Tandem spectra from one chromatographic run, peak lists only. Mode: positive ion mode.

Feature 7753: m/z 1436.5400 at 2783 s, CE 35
mass/charge | height
----- | -----
773.4792 | 1000
847.2202 | 577
1015.2166 | 545
1001.6709 | 426
1395.2585 | 400
952.0265 | 394
714.3051 | 304
1315.0035 | 216
1402.8103 | 186
1282.7705 | 171

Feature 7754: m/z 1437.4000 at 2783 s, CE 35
mass/charge | height
----- | -----
1222.3267 | 1000
687.3855 | 968
1393.7948 | 548
1016.4116 | 468
607.4438 | 375
659.3929 | 238
949.4150 | 160

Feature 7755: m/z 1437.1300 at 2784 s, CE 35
mass/charge | height
----- | -----
1254.2733 | 1000
1401.1199 | 541
1361.8419 | 523
809.8320 | 428
1336.0365 | 223
1274.4707 | 209
1175.2866 | 190
1154.5071 | 175

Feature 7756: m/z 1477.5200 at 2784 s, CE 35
mass/charge | height
----- | -----
1459.7534 | 1000
1431.5049 | 828
807.7507 | 610
1138.8087 | 541
994.7028 | 336
1000.8044 | 334
663.4218 | 244
973.0685 | 125
1363.1643 | 123
1218.9290 | 100

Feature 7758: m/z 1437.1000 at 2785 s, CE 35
mass/charge | height
----- | -----
763.5129 | 1000
812.6748 | 719
760.5824 | 690
1415.6005 | 625
1385.7209 | 582
454.4150 | 422
1418.9020 | 377
1083.8491 | 374
601.4261 | 373
1059.5687 | 357
770.7079 | 348
700.6215 | 197
962.8212 | 124
636.7723 | 101

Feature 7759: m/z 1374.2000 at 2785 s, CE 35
mass/charge | height
----- | -----
843.3384 | 1000
896.7430 | 445
1355.4111 | 393
984.5120 | 268
1171.8307 | 261
1282.2810 | 211
1124.4125 | 143

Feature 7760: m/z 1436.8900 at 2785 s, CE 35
mass/charge | height
----- | -----
1192.6313 | 1000
1419.0234 | 962
1353.9980 | 583
637.9628 | 488
1229.8463 | 299
1057.9623 | 245
1333.0081 | 217
1145.7964 | 216
1408.8673 | 196
553.7331 | 155

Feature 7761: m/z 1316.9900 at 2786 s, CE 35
mass/charge | height
----- | -----
831.5613 | 1000
1298.7894 | 388
1132.7821 | 328
882.7922 | 256
436.0485 | 179

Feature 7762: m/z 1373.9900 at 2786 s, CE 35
mass/charge | height
----- | -----
1113.5687 | 1000
1264.6836 | 639
1350.8796 | 472
1273.3877 | 410
439.3111 | 385
1159.2181 | 340
1286.8201 | 290
1131.5129 | 246
919.5841 | 197
480.8463 | 169
1345.7635 | 166
1259.4050 | 154
918.5546 | 144
925.0762 | 100

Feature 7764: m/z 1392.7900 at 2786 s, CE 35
mass/charge | height
----- | -----
1008.5524 | 1000
1069.8704 | 555
1375.9075 | 511
1358.7637 | 429
1317.6124 | 407
924.6448 | 396
1277.7374 | 393
1167.6604 | 341
979.7927 | 242
965.7246 | 201
1007.6748 | 172
618.1053 | 144

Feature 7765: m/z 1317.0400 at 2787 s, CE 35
mass/charge | height
----- | -----
738.7450 | 1000
1119.7756 | 758
1158.6123 | 461
1233.5691 | 423
1203.7000 | 219
1245.5840 | 216
886.3949 | 150
896.7140 | 116

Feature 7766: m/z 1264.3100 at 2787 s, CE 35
mass/charge | height
----- | -----
1247.3264 | 1000
1076.3687 | 950
875.3312 | 824
1245.2473 | 779
344.9415 | 687
916.1415 | 666
1229.7000 | 641
1119.4766 | 383
572.3494 | 363
751.3508 | 328
851.7129 | 327
1236.8010 | 325
1247.9685 | 325
518.8027 | 304
622.5029 | 302
650.1946 | 187
1154.2256 | 143
1235.3696 | 125
1200.3962 | 79

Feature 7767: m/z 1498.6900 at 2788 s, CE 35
mass/charge | height
----- | -----
1238.8962 | 1000
1025.5706 | 709
565.3694 | 685
1239.9576 | 393
949.2916 | 360
1258.5977 | 319
1242.9277 | 261
628.6798 | 205
617.9711 | 166

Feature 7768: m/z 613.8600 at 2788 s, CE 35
mass/charge | height
----- | -----
351.4248 | 1000
436.2063 | 974
486.3513 | 642
389.1761 | 507
581.6136 | 439
597.3287 | 288
458.5066 | 283
560.4017 | 134
466.1432 | 134
580.3438 | 116
226.1547 | 111
596.4545 | 88
499.2885 | 61

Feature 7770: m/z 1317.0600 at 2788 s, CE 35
mass/charge | height
----- | -----
1298.5133 | 1000
599.4135 | 875
1299.8872 | 813
1301.8809 | 797
989.6075 | 625
1289.7361 | 597
1186.7375 | 581
1282.7490 | 510
1288.4576 | 308
917.7333 | 231
394.9920 | 207

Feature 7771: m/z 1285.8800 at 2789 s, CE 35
mass/charge | height
----- | -----
857.5940 | 1000
884.0454 | 947
1250.7505 | 705
1240.8894 | 705
692.4756 | 558
775.5144 | 540
1021.1027 | 503
1263.5743 | 294
1029.5273 | 235
1172.6447 | 233
1188.6069 | 204
759.4404 | 179
946.6437 | 144
1178.4678 | 136
402.4680 | 95
638.5910 | 71

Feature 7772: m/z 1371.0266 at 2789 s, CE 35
mass/charge | height
----- | -----
1147.0985 | 1000
848.5462 | 626
1309.6028 | 407
1005.7050 | 322
1024.2574 | 314
1348.8702 | 300
397.3845 | 191
1111.5729 | 185
1193.1702 | 104

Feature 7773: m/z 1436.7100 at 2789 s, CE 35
mass/charge | height
----- | -----
1290.0117 | 1000
1278.8925 | 665
1374.1189 | 639
935.6411 | 550
506.3394 | 304
813.2031 | 242
1269.4380 | 198
518.2063 | 194

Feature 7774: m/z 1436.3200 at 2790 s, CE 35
mass/charge | height
----- | -----
1121.7478 | 1000
1122.5796 | 499
1422.4746 | 361
665.3774 | 334
1239.6255 | 291
1418.9701 | 280
1419.8180 | 228
1206.1864 | 226
1388.2639 | 213
478.4878 | 180
488.9692 | 169
647.9285 | 148

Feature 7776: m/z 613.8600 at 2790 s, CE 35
mass/charge | height
----- | -----
569.9905 | 1000
579.0095 | 487
471.1722 | 353
561.8835 | 330
596.6109 | 282
556.5737 | 281
604.3065 | 269
515.4407 | 208
472.1243 | 192
372.1823 | 184
573.8380 | 184
275.2015 | 174
514.3787 | 170
496.2959 | 164
278.1565 | 146
452.1725 | 128
485.4135 | 104
488.4496 | 104
226.2343 | 75
564.9884 | 75

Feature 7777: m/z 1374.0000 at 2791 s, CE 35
mass/charge | height
----- | -----
1261.7957 | 1000
907.3949 | 827
1356.7515 | 704
604.4529 | 244
1355.1880 | 168
525.3781 | 111
1212.4929 | 101

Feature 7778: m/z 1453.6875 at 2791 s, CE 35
mass/charge | height
----- | -----
540.8187 | 1000
752.7369 | 293
1019.7675 | 240
1113.5601 | 224
1236.6619 | 172
1436.6569 | 156
680.9055 | 102

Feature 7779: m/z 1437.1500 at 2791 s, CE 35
mass/charge | height
----- | -----
1298.3356 | 1000
1413.5573 | 507
838.5980 | 490
1253.5315 | 416
1120.3475 | 382
1016.7833 | 360
1354.0298 | 295
1393.0919 | 247
791.8303 | 145
1211.9083 | 126
1048.7417 | 109

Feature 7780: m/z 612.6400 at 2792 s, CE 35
mass/charge | height
----- | -----
598.9901 | 1000
482.9373 | 970
476.2649 | 535
384.4531 | 463
595.0443 | 390
495.7294 | 341
539.2563 | 172
367.1913 | 164
279.1108 | 126
416.3809 | 118
419.6743 | 90

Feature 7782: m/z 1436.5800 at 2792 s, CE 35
mass/charge | height
----- | -----
1249.0742 | 1000
669.8063 | 692
1409.3611 | 397
474.4136 | 154
1399.6057 | 143
544.4825 | 51

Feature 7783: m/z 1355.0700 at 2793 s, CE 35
mass/charge | height
----- | -----
369.2496 | 1000
974.8445 | 527
364.3712 | 398
1149.0140 | 382
967.6721 | 265
1077.6802 | 199
1284.5317 | 161
613.5964 | 135
1337.7727 | 108
1336.1250 | 79
825.5955 | 71
1121.8621 | 49

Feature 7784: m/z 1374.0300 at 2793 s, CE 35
mass/charge | height
----- | -----
1356.9315 | 1000
733.1630 | 634
844.7097 | 614
1246.0303 | 564
1270.9298 | 380
1091.6405 | 327
645.4374 | 264
1345.8691 | 247
1257.7456 | 245
987.6282 | 127
1370.1522 | 117

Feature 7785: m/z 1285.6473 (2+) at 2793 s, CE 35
mass/charge | height
----- | -----
1942.2926 | 1000
1962.0568 | 592
1872.7645 | 435
1994.6604 | 435
1858.4271 | 357
1980.5042 | 356
1983.3700 | 316
1943.3124 | 280
1973.0735 | 220
1991.5236 | 194
1971.3217 | 161
1976.5549 | 143
1997.7264 | 141
1924.1697 | 131
1925.7218 | 129
1721.1959 | 102
1954.0709 | 102
1778.3250 | 91
1934.7756 | 82
1259.2710 | 80
1962.7341 | 78
1955.9469 | 69
1966.1593 | 57
1917.1044 | 55
1883.8958 | 50
1833.3029 | 50
1966.9703 | 46
1885.6117 | 45

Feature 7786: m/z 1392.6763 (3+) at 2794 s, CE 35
mass/charge | height
----- | -----
1876.4172 | 1000
1913.1605 | 867
1985.4772 | 612
1979.5642 | 574
1960.3463 | 565
1983.9659 | 558
1972.1648 | 353
1871.0911 | 289
1982.5504 | 271
1905.6047 | 263
1910.4882 | 245
1975.8499 | 239
1948.0695 | 175
1995.9457 | 142
1971.5121 | 134
1883.0516 | 107
1936.0398 | 102
1924.8640 | 102
1980.3163 | 97
1968.6741 | 95
1951.5413 | 91
1992.1681 | 81
1946.0188 | 71
1783.6027 | 70
1981.5297 | 70
1988.1858 | 68
1891.9485 | 67
1965.6305 | 65

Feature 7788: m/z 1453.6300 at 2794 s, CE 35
mass/charge | height
----- | -----
1389.0997 | 1000
1178.5117 | 598
1434.7926 | 442
1394.6147 | 407
1098.4724 | 350
843.7477 | 206
564.6689 | 144
1208.1094 | 136
742.6935 | 135

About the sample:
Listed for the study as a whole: food metagenome, blank sample
Mass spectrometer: LTQ-FT (Thermo Fisher Scientific)
Run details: food: Bread; organism: food metagenome
Data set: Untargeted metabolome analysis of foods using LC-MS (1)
